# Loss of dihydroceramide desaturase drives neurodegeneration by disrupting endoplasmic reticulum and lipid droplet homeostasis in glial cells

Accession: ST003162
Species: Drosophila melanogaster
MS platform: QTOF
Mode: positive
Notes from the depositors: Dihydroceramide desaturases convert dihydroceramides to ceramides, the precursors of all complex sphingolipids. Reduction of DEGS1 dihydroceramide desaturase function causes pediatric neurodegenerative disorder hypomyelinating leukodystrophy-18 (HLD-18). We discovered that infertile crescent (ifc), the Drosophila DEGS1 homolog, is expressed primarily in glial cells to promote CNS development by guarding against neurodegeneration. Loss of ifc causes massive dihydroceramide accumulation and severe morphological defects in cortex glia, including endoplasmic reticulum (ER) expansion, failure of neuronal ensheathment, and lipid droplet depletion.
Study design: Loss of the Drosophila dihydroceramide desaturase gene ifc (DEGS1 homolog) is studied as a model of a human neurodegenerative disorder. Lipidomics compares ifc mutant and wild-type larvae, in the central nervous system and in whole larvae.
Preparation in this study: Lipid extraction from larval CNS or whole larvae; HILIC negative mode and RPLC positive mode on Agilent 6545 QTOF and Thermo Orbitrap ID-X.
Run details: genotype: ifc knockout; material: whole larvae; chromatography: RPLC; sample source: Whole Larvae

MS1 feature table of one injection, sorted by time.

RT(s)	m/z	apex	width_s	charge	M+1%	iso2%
1016	542.478	4.0e3	15	1	36	-
1016	317.241	3.6e3	17	-	-	-
1016	599.608	2.5e3	7	1	56	-
1016	550.459	5.2e3	7	1	41	18
1016	1215.747	3.8e3	5	1	92	54
1016	613.624	3.2e3	6	1	57	-
1016	776.546	1.7e3	7	-	-	-
1017	239.225	6.8e3	16	-	-	-
1017	288.922	1.8e3	13	-	-	-
1017	113.082	2.4e3	20	-	-	-
1018	702.588	6.7e3	6	1	60	21
1018	924.269	4.0e3	5	1	84	77
1018	740.544	3.5e3	7	1	61	-
1018	90.976	1.8e3	15	-	-	-
1018	167.154	1.4e3	13	-	-	-
1018	241.222	2.5e3	14	-	-	-
1018	764.571	1.5e3	10	-	-	-
1018	603.426	1.5e3	12	-	-	-
1019	425.214	2.0e3	16	-	-	-
1019	266.244	1.6e3	14	-	-	-
1020	652.624	2.1e3	9	1	59	-
1020	748.487	2.0e3	7	-	-	-
1020	798.600	6.5e3	9	1	56	17
1020	726.505	4.3e3	7	1	42	-
1021	601.423	8.2e3	13	1	46	-
1021	85.051	3.1e3	18	-	-	-
1021	441.298	2.2e3	17	-	-	-
1022	550.416	5.9e3	6	1	25	-
1022	614.535	2.8e3	6	1	48	-
1022	369.257	1.9e3	14	-	-	-
1022	548.437	4.4e3	14	-	-	-
1022	628.551	4.0e3	7	1	49	-
1022	220.935	1.7e3	16	-	-	-
1022	303.226	1.5e3	18	-	-	-
1022	227.207	1.4e3	17	-	-	-
1022	453.229	1.4e3	16	-	-	-
1023	563.407	7.4e3	13	1	38	-
1023	88.087	3.8e3	20	-	-	-
1024	757.556	1.8e3	11	-	-	-
1024	123.090	1.8e3	34	-	-	-
